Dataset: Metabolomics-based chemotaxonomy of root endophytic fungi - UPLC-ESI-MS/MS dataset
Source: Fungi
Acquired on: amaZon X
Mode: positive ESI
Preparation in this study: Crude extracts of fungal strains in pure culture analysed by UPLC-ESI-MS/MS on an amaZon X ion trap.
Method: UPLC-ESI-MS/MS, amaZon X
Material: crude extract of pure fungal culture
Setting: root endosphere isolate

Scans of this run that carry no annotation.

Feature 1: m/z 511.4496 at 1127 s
DOMINANT: 467.1178, 472.8853, 483.7206, 484.3697, 486.1583, 487.1290, 490.0868, 494.7772, 499.4442, 500.0973, 500.4850, 501.6648, 502.9646, 506.4508

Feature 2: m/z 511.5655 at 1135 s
DOMINANT: 467.2601, 486.5670, 490.8201, 493.5482, 499.3306, 501.3386, 503.0155
INTERMEDIATE: 317.1409, 446.1740, 464.0084, 492.2982, 492.6871, 493.2718, 495.9854

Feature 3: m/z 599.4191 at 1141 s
DOMINANT: 537.1359, 555.2104
INTERMEDIATE: 250.9597, 419.7122, 467.2429, 499.1437, 511.3157, 540.0238, 543.9907, 556.2064, 557.1962, 575.8890, 580.3629, 583.3042

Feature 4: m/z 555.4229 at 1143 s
DOMINANT: 528.5532
INTERMEDIATE: 406.1782, 457.5218, 509.3910, 511.0701, 515.0219
MINOR: 351.0877, 372.1158, 435.8041, 450.8030, 454.6783, 508.8967, 532.1205, 538.7750

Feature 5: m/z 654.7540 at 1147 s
DOMINANT: 196.1145, 210.1335, 214.0864
INTERMEDIATE: 228.1195, 441.2816, 527.2477, 541.2318
MINOR: 211.1565, 229.2256, 427.2365, 442.3217, 528.1564, 542.1852, 626.3276

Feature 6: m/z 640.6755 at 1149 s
DOMINANT: 196.0943
INTERMEDIATE: 214.0900, 427.2342, 527.2400
MINOR: 197.0931, 215.0583, 314.1963, 428.3002, 445.2518, 528.2991, 611.9856, 612.3295, 621.2064, 622.3129

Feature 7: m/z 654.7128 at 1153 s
DOMINANT: 196.1096, 210.1252
INTERMEDIATE: 211.1253, 214.1011, 228.0860, 427.2353, 441.2474, 527.2739, 541.2739, 626.3196
MINOR: 197.0159, 314.1039, 528.2177, 542.2299

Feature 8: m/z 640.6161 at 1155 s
DOMINANT: 196.1049, 214.1287
INTERMEDIATE: 427.2108, 527.2819, 612.3076
MINOR: 186.1046, 197.0774, 215.0608, 314.0461, 446.1679, 528.1770, 622.2826

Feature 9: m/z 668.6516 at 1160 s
DOMINANT: 210.1137, 228.1014
INTERMEDIATE: 196.1204, 441.2175, 541.2970
MINOR: 211.1405, 214.1019, 455.2325, 542.2947, 555.2330, 569.6267, 640.3220, 641.2836, 655.3488

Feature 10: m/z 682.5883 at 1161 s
DOMINANT: 210.0846, 665.2448
INTERMEDIATE: 211.1407, 228.1289, 455.3104, 555.2663, 668.4199
MINOR: 229.0522, 328.2172, 554.2096, 556.2341, 626.8030, 654.3344, 666.3107
